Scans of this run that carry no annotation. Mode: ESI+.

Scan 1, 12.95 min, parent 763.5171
strong (>30%): 101.0716 184.0752 760.5852
medium (5-30%): 761.5900
weak (<5%): 98.0722 102.0748 125.0003 185.0786 760.4896 763.5115

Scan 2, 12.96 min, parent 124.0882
strong (>30%): 124.0884
weak (<5%): 79.0577 82.0663 83.0614

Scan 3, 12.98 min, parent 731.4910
strong (>30%): 184.0746 686.4401 687.4435
medium (5-30%): 685.4276 688.4404 689.4509 727.9736 728.4846
weak (<5%): 87.0453 125.0042 185.0787 616.9623 663.4579 664.4648 665.4944 686.3368 687.2498 687.3290 687.8517 688.3503 691.0070 691.4227 693.6946 698.4916 704.4528 705.4629 705.8055 706.1314 706.4489 727.4676 728.9949 729.4641 729.5950 731.4895

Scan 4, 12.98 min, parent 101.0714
strong (>30%): 101.0723
medium (5-30%): 100.0749
weak (<5%): 100.9504

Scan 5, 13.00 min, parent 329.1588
strong (>30%): 329.1632
medium (5-30%): 90.9764 94.9455 196.0848 203.0684 213.1133 214.9028 217.8826 229.8250 230.8889 231.9025 236.0600 244.1184 249.1271 251.9113 253.9059 259.0309 263.8779 270.9833 283.1516 286.1370 286.9050 297.1155 314.0637 327.2286
weak (<5%): 304.9832

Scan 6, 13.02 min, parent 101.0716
strong (>30%): 101.0718
medium (5-30%): 97.0084

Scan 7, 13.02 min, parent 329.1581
strong (>30%): 283.1548 329.1586
medium (5-30%): 121.0286 135.0043 135.1196 138.9652 158.9639 159.9668 169.1306 182.9925 193.1104 215.1256 215.8904 218.8874 235.8515 245.1068 245.8885 246.8785 260.0509 260.9436 263.8845 265.8901 280.9080 281.8552 281.9053 327.1497 327.2532

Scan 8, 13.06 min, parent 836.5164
strong (>30%): 836.5215
medium (5-30%): 124.9416 146.9823 167.9896 172.0962 173.0808 173.0993 184.0748 225.0428 299.0627 329.2359 355.0703 373.2141 443.2494 465.2404 487.2189 509.2043 552.2452 599.5179 649.5356 756.9955 832.5816 832.6595 833.5988 834.5903
weak (<5%): 86.0962 258.1673 359.0402 371.0933 466.2434 466.7903 483.2590 554.1417 773.5082 782.5651 834.2246

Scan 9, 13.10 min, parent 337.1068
strong (>30%): 335.2188 337.1076
medium (5-30%): 97.0645 100.0868 126.1038 143.1323 167.9216 179.0730 193.0828 212.2104 221.1069 240.1349 295.1103 296.3294 335.1835
weak (<5%): 192.1106 311.9507

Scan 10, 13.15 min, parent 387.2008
strong (>30%): 385.2588 387.2029
medium (5-30%): 217.9899 299.1564 341.1927 354.2944 366.9334 385.2936
weak (<5%): 216.9717 233.8449 323.9304 343.9821 345.0039 346.1864 364.1891 372.9636

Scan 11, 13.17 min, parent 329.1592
strong (>30%): 329.1563
medium (5-30%): 80.9479 90.9778 158.9677 240.8719 253.2536 260.7196 261.1422 262.8884 268.9946 283.1497 286.3135 288.1578 289.1400 290.9670 300.1629 304.9191 327.2124
weak (<5%): 147.0830 210.8866 230.8903 235.8887 261.2994 297.0472 304.8724

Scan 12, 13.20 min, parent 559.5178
strong (>30%): 559.5166
weak (<5%): 87.0445 88.0496 115.0720 145.0803 183.0654 200.2010 223.0313 243.0271 260.7848 261.1697 270.3277 283.9810 291.7323 314.2845 321.2375 323.9592 328.2106 337.2292 440.4083 463.4932 473.2353 478.9868 504.2722 511.3143 514.2761 515.3169 529.3265 530.7877 546.1613 549.3006 556.3693 556.8931

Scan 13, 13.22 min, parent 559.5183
strong (>30%): 559.5173
weak (<5%): 87.0447 139.0857 140.0785 164.0415 180.0204 190.9019 224.0254 247.7280 259.0084 265.0779 281.1038 339.1437 343.2038 404.0567 457.2812 484.9778 486.1039 515.3281 517.0033 542.9480 545.3934 555.6972 556.3634 556.4047 556.5071

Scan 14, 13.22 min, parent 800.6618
strong (>30%): 184.0748 264.2703 782.6458
medium (5-30%): 252.2701 265.2746 282.2826 356.3585 590.5923 591.5833 602.5869 603.5873 604.6001 620.5980 621.5948 783.6573
weak (<5%): 93.9271 198.2206 229.1382 247.2399 253.2774 282.7777 283.2854 287.1902 408.9459 602.5354 612.4241 620.5382 622.6091 638.6140 639.5330 639.6179 722.5410 739.4788 784.6489 786.2871 796.7354

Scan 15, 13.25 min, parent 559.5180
strong (>30%): 559.5187
weak (<5%): 87.0456 133.0886 177.1216 226.9547 235.2114 262.1707 308.1523 312.2486 378.3882 411.2616 415.2440 426.1642 443.3300 453.0594 457.2878 494.0099 512.9578 513.3865 514.9805 515.3161 516.7820 536.3224 538.8322 550.7263 552.4538 556.3436 556.3846 556.5627 557.3142 557.4103 557.4380

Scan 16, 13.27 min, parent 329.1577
strong (>30%): 90.9774 329.1582
medium (5-30%): 90.9616 101.0737 118.9695 135.0000 149.0624 191.0147 218.8879 222.8782 228.9009 236.8987 258.8930 260.9443 262.8625 263.8896 266.8895 269.1389 272.2998 281.8568 282.8887 286.3164 286.9075 307.1880 308.8462 327.2114

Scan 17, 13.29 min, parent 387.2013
strong (>30%): 385.2606 387.1993
medium (5-30%): 132.9925 133.9762 168.9716 295.1927 339.3481 341.1984
weak (<5%): 90.9731 101.0733 104.9565 122.9319 128.0632 184.8953 216.9245 241.9951 280.1544 339.2487 341.1669 366.9879 384.7731 385.0060 385.1348

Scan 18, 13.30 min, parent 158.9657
strong (>30%): 90.9776
medium (5-30%): 142.0299 158.9659

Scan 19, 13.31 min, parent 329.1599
strong (>30%): 329.1628
medium (5-30%): 85.0650 90.9771 124.0869 135.0018 136.9729 138.0946 158.9665 178.0434 213.8786 229.8939 235.9051 261.8971 262.8916 263.8834 265.2567 280.9047 283.1570 327.1216 327.2597 327.3950
weak (<5%): 236.9069 280.8766 304.9816 305.9707

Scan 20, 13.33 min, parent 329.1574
strong (>30%): 329.1604
medium (5-30%): 78.9844 80.9488 118.9667 135.0038 160.9136 245.8835 262.9038 263.8851 264.8831 279.9044 286.9901 327.2579
weak (<5%): 230.8849 257.8936 281.8470 283.1557 310.1268 327.3708

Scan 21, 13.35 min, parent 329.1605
strong (>30%): 329.1617
medium (5-30%): 90.9768 117.9591 158.9661 160.0332 162.9862 190.9064 193.1610 201.8608 208.9114 210.8861 212.8824 216.9264 231.9007 253.9086 258.8833 264.8869 275.1998 281.8963 283.1453 285.9038 287.1472 304.9081 327.1712
weak (<5%): 286.8938

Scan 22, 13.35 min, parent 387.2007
strong (>30%): 385.2612 387.2006
medium (5-30%): 80.9500 216.9252 385.1794
weak (<5%): 90.9748 101.0640 122.9750 148.0364 193.1548 218.9080 226.9515 295.9786 304.9857 333.1574 340.3512 341.1985 344.0784 348.0527 363.0121 370.3839 383.7675 385.3287 385.3785

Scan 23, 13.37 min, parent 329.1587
strong (>30%): 329.1540
medium (5-30%): 118.9560 135.0024 158.9639 159.9679 161.0308 194.8689 208.8913 213.8825 217.8873 224.8665 230.8976 234.8542 236.8916 237.1469 240.8747 245.8692 255.9034 260.9254 261.8928 262.9471 264.8730 265.8911 281.9030 282.9595 283.1508 285.1599 286.9107 303.9169 304.9129 306.9700 327.1219 327.2284

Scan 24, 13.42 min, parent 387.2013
strong (>30%): 385.2572 387.1999
medium (5-30%): 316.1367 341.1905 361.2502 385.3005 385.4417
weak (<5%): 218.9174 238.9093 290.9703 355.2668

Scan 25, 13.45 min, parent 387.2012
strong (>30%): 385.2582 387.1992
medium (5-30%): 218.9243 341.1913
weak (<5%): 80.9461 100.0214 135.9700 206.8764 283.1534 299.1611 316.9813 324.1118 329.1589 345.0093 385.1794

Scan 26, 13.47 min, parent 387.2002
strong (>30%): 387.2022
medium (5-30%): 216.9265 225.1911 341.1951 385.1404 385.1889 385.2598
weak (<5%): 132.9861 142.9801 162.9953 176.0426 179.0993 184.8893 185.8932 230.9759 262.9454 270.9833 316.8651 326.8979

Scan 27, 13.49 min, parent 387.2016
strong (>30%): 385.2585 387.2026
medium (5-30%): 80.9483 82.9450 216.9256 341.1956 358.9843 385.2961
weak (<5%): 117.9614 126.9711 140.1419 263.9268 271.1115 283.1418 284.1251 295.1869 298.9887 319.1521 343.1790 344.9806 351.1561 370.1451 383.9235 385.2026

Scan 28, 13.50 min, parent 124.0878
strong (>30%): 124.0872
medium (5-30%): 123.0912 123.9647
weak (<5%): 123.0151 123.0584 124.0400

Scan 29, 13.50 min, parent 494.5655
strong (>30%): 494.5689
medium (5-30%): 158.9612
weak (<5%): 85.1037 145.0006 148.1249 169.9886 184.9624 203.1326 242.2920 243.2859 271.3248 273.2045 282.8660 299.1279 312.3247 313.8392 358.0456 362.1739 413.3286 423.2303 427.1016 437.1923 438.9409 450.8505 451.2094 451.3092 452.9760 466.8035 469.3750 488.9498 491.2847 492.1312 492.3045 492.3416

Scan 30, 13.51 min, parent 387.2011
strong (>30%): 385.2522 387.1992
medium (5-30%): 80.9473 341.1967 345.3274 385.2991
weak (<5%): 132.9869 135.9698 183.0646 187.0573 193.1255 215.1468 252.9705 258.9775 281.9198 283.1540 286.9846 304.9727 339.1797 342.1944 384.4510 385.1836 385.4424

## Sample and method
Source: Mus musculus
Instrument: Bruker impact HD (Q-TOF)
Material: maternal brain
Time: embryonic day 17.5
Study: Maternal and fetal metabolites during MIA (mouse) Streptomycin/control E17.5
